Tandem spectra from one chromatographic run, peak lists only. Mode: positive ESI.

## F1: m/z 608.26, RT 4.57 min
355.152 999
243.063 988
275.089 631
231.063 619
608.253 484
211.097 418
565.240 387
325.140 341
299.125 340
356.155 294
244.066 183
271.095 178
65.073 174
493.182 173
232.067 168
326.145 153
123.081 117
276.092 114
245.078 110
297.109 108
257.078 107
193.087 104
283.094 66
341.134 64
259.058 57
223.097 55
300.130 54
212.099 52
219.063 51
357.130 51
241.083 47
519.198 46

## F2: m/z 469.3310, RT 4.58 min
187.148 999
119.086 617
133.101 602
107.086 533
175.148 513
201.163 489
159.117 486
121.101 480
189.163 439
173.132 425
95.086 415
109.102 403
405.317 396
199.148 378
157.101 362
147.117 344
423.326 317
145.101 314
217.159 309
171.117 300
185.133 300
161.133 300
135.117 288
105.070 287
81.070 238
203.143 195
93.070 193
203.180 191
205.159 181
163.148 172
177.164 165
149.132 109
135.081 107
227.180 103
215.143 99
225.163 96

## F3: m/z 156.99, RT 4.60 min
115.964 999
125.003 819
106.992 722
74.938 304
97.008 260
133.975 174
78.998 134
92.948 95

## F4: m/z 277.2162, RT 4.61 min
93.070 999
81.070 820
107.086 752
79.055 669
64.013 655
135.117 632
121.101 619
277.216 607
71.086 601
95.086 561
67.055 548
69.071 409
99.081 405
133.101 396
109.102 352
163.112 345
119.086 338
55.055 322
105.070 306
83.086 300
149.133 282
235.169 280
147.117 278
91.055 228
161.133 219
141.128 206
57.071 198
111.081 182
151.112 176
145.102 171
165.127 163
161.096 162
123.117 160
259.206 156
209.081 95
159.117 94

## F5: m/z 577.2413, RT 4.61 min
577.239 999
231.063 358
469.147 338
243.063 288
223.095 260
218.055 244
381.166 167
315.121 166
219.062 145
325.141 73
293.138 63
427.135 57
259.058 53
205.047 50
285.108 48
273.073 41
327.122 40
338.067 38
219.984 36

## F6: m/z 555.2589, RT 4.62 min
223.096 999
209.081 919
181.086 781
221.080 328
301.143 197
211.097 113
191.070 108
167.070 80
283.132 74
175.076 70
207.065 68
203.069 62
259.133 61
224.100 60
247.133 55
247.096 49
327.161 48

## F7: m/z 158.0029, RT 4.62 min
106.992 999
125.003 993
97.008 307
115.964 232
78.998 183
128.951 161
55.935 132
117.960 116
135.945 82
74.938 80
146.961 48
102.092 45

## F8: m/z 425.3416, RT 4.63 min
95.086 999
121.101 909
123.117 823
109.102 778
187.148 604
81.070 601
85.065 592
175.148 591
133.101 567
135.117 546
119.086 541
161.132 536
107.086 527
201.163 479
137.133 459
149.132 453
147.117 451
145.101 448
159.116 428
173.132 423
189.164 370
93.070 322
105.070 284
163.148 275
69.070 270
215.180 265
227.179 244
171.117 240
177.164 210
199.149 202
203.179 190
157.101 182
165.128 178
185.133 169
229.194 160
213.164 112

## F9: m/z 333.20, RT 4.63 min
63.986 999
207.099 677
333.203 387
221.114 127
223.096 107
181.086 77
286.855 71
121.102 64
175.147 61
127.021 54

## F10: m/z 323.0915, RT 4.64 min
305.081 999
295.060 719
267.065 686
149.023 649
265.085 436
291.101 341
293.081 315
247.075 290
237.091 259
282.052 252
201.054 204
254.057 181
267.101 163
219.080 162
323.092 138
277.086 135
237.054 123
55.019 120
145.065 113
291.065 108
275.071 105
306.085 103
308.068 96
173.060 77
268.068 74
135.044 69
295.094 69
296.063 61
292.106 55

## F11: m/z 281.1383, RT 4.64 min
209.081 999
167.070 145
197.081 102
67.055 79
210.084 78
191.070 72
179.070 69
85.065 59
263.128 52

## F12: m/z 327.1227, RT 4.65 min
57.034 999
149.060 101
135.045 62

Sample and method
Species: Euphorbiaceae
MS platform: Q-Exactive Plus
Study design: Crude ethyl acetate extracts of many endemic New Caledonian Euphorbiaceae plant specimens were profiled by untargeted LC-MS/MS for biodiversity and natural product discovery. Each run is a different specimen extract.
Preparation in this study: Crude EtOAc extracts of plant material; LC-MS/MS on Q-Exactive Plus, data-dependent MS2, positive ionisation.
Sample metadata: material: plant crude extract; setting: New Caledonia; method: Q-Exactive Plus, ddMS2, positive mode; extract: ethyl acetate
Title: New Caledonian Euphorbiaceae part2
